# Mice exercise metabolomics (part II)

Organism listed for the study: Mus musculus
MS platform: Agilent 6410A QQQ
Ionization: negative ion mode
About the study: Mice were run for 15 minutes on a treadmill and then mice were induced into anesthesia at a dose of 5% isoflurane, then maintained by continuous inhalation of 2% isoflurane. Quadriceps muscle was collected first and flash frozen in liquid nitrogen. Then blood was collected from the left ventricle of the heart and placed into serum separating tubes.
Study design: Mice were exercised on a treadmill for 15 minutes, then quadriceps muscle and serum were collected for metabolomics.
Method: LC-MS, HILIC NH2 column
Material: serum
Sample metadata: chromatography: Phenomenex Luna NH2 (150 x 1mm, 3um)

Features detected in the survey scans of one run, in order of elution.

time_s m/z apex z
1616 330.978 1.9e3 -
1616 313.912 1.1e3 -
1616 390.257 8.8e2 -
1616 463.282 8.6e2 -
1616 407.284 8.4e2 -
1617 209.942 2.7e3 -
1617 489.285 2.1e3 -
1617 271.166 1.6e3 1
1617 494.978 1.4e3 -
1617 449.295 1.4e3 -
1617 515.288 1.3e3 -
1617 430.978 1.2e3 -
1617 221.850 1.1e3 -
1617 211.941 9.9e2 -
1617 663.357 9.6e2 -
1617 423.281 8.1e2 -
1617 473.287 7.5e2 -
1618 444.983 1.2e3 -
1618 256.248 1.1e3 -
1618 311.923 1.0e3 -
1618 331.935 9.7e2 -
1618 480.983 9.5e2 -
1618 499.287 8.0e2 -
1618 435.287 7.8e2 -
1618 607.386 7.4e2 -
1619 449.302 1.6e3 -
1619 644.967 1.4e3 -
1619 544.974 1.2e3 -
1619 519.279 8.1e2 -
1619 460.243 7.9e2 -
1619 268.912 7.6e2 -
1620 214.920 1.6e3 -
1620 366.895 1.5e3 -
1620 251.139 8.2e2 -
1621 281.253 2.3e3 -
1621 644.959 1.4e3 -
1621 594.969 1.2e3 -
1621 694.959 8.9e2 -
1621 513.305 8.7e2 -
1621 486.258 7.5e2 -
1622 227.215 2.8e3 -
1622 257.833 2.3e3 -
1622 173.970 2.1e3 -
1622 257.938 1.7e3 -
1622 439.118 9.3e2 -
1622 249.988 9.2e2 -
1622 470.266 9.1e2 -
1622 505.289 8.8e2 -
1622 211.945 7.7e2 -
1622 459.315 7.2e2 -
1622 230.997 7.1e2 -
1623 227.208 2.7e3 -
1623 489.291 1.9e3 -
1623 156.949 8.6e2 -
1623 637.356 8.1e2 -
1623 241.224 7.8e2 -
1624 581.374 1.1e3 -
1624 311.916 1.0e3 -
1625 195.822 1.4e3 -
1625 290.918 9.7e2 -
1625 212.944 8.9e2 -
1625 115.089 7.6e2 -
1626 283.277 2.7e3 -
1626 310.915 1.9e3 -
1626 196.917 1.1e3 -
1626 274.063 9.8e2 -
1626 338.909 7.5e2 -
1626 263.066 7.3e2 -
1627 325.029 1.7e3 -
1627 461.287 1.3e3 -
1627 290.911 9.9e2 -
1627 444.253 8.8e2 -
1627 491.273 7.8e2 -
1628 199.814 9.0e2 -
1628 345.096 8.4e2 -
1629 299.828 1.1e3 -
1629 463.286 1.0e3 -
1630 332.922 1.2e3 -
1630 248.054 9.1e2 -
1630 504.285 7.8e2 -
1630 334.154 7.2e2 -
1631 285.108 1.7e3 -
1631 297.829 1.6e3 -
1631 219.854 1.3e3 -
1631 234.010 1.0e3 -
1631 160.850 1.0e3 -
1631 259.823 7.4e2 -
1632 136.942 2.8e3 -
1632 196.910 1.4e3 -
1632 314.911 1.4e3 -
1632 396.868 1.3e3 -
1632 449.294 1.0e3 -
1632 293.182 7.2e2 -
1633 503.280 2.0e3 -
1633 256.242 9.1e2 -
1633 221.849 8.9e2 -
1634 171.145 1.5e3 -
1634 156.954 9.7e2 -
1635 433.301 1.8e3 -
1635 199.175 1.3e3 -
1636 134.903 1.7e3 -
1636 214.921 1.7e3 -
1636 313.915 1.1e3 -
1636 339.041 1.1e3 -
1636 447.276 7.8e2 -
1637 173.962 2.0e3 -
1637 208.078 1.3e3 -
1637 219.850 1.1e3 -
1637 263.060 8.9e2 -
1637 486.257 7.7e2 -
1638 276.941 9.5e2 -
1639 194.912 2.7e3 -
1639 209.940 2.3e3 -
1639 197.813 1.9e3 -
1639 134.899 1.6e3 -
1639 289.915 1.2e3 -
1639 212.938 1.1e3 -
1639 327.022 8.9e2 -
1639 331.925 8.8e2 -
1640 312.912 2.8e3 -
1640 176.051 2.1e3 -
1640 162.843 1.2e3 -
1640 260.923 8.4e2 -
1640 275.110 7.6e2 -
1641 283.268 2.0e3 -
1641 444.244 9.4e2 -
1641 299.823 9.2e2 -
1642 366.891 1.2e3 -
1642 248.047 1.1e3 -
1642 290.910 7.8e2 -
1643 192.076 8.1e2 -
1644 194.915 2.6e3 -
1644 162.848 7.2e2 -
1644 195.912 7.1e2 -
1645 196.912 1.6e3 -
1645 227.210 1.4e3 -
1645 470.264 8.1e2 -
1646 433.296 1.4e3 -
1646 209.072 9.8e2 -
1647 325.025 1.6e3 -
1647 259.930 1.1e3 -
1647 470.257 8.8e2 -
1648 173.964 1.8e3 -
1648 271.165 1.4e3 -
1648 227.206 1.3e3 -
1648 143.114 1.2e3 -
1648 311.912 1.2e3 -
1648 339.039 1.2e3 -
1648 352.864 7.9e2 -
1648 263.059 7.8e2 -
1649 155.951 9.7e2 -
1649 519.278 7.5e2 -
1650 287.918 2.3e3 -
1650 134.901 1.5e3 -
1650 694.965 9.1e2 -
1650 136.896 7.8e2 -
1651 173.961 1.8e3 -
1651 335.910 1.1e3 -
1651 494.972 7.5e2 -
1652 292.895 2.0e3 -
1653 255.825 1.3e3 -
1653 271.161 1.0e3 -
1654 289.913 1.1e3 -
1654 461.281 9.4e2 -
1654 195.040 7.5e2 -
1655 176.052 1.9e3 -
1655 214.917 1.6e3 -
1655 195.818 1.5e3 -
1655 314.911 1.5e3 1
1655 337.903 9.3e2 -
1655 329.929 7.2e2 -
1656 193.060 1.2e3 -
1656 259.926 1.0e3 -
1656 274.885 9.5e2 -
1658 280.989 8.9e2 -
1658 365.894 7.6e2 -
1659 176.050 2.2e3 -
1659 272.890 1.8e3 -
1659 417.079 9.2e2 -
1659 470.261 7.3e2 -
1660 503.276 1.1e3 -
1660 330.976 9.8e2 -
1660 313.913 7.9e2 -
1661 249.040 2.7e3 1
1661 157.128 2.2e3 -
1661 156.949 8.1e2 -
1661 256.240 7.6e2 -
1662 268.907 9.9e2 -
1662 177.048 8.6e2 -
1663 330.925 2.3e3 -
1663 171.143 1.7e3 -
1663 199.809 8.8e2 -
1664 134.898 2.0e3 -
1664 635.356 8.9e2 -
1665 160.848 7.6e2 -
1667 141.019 7.1e2 -
1667 116.934 7.1e2 -
1668 221.850 8.5e2 -
1668 345.099 7.8e2 -
1669 287.916 2.3e3 -
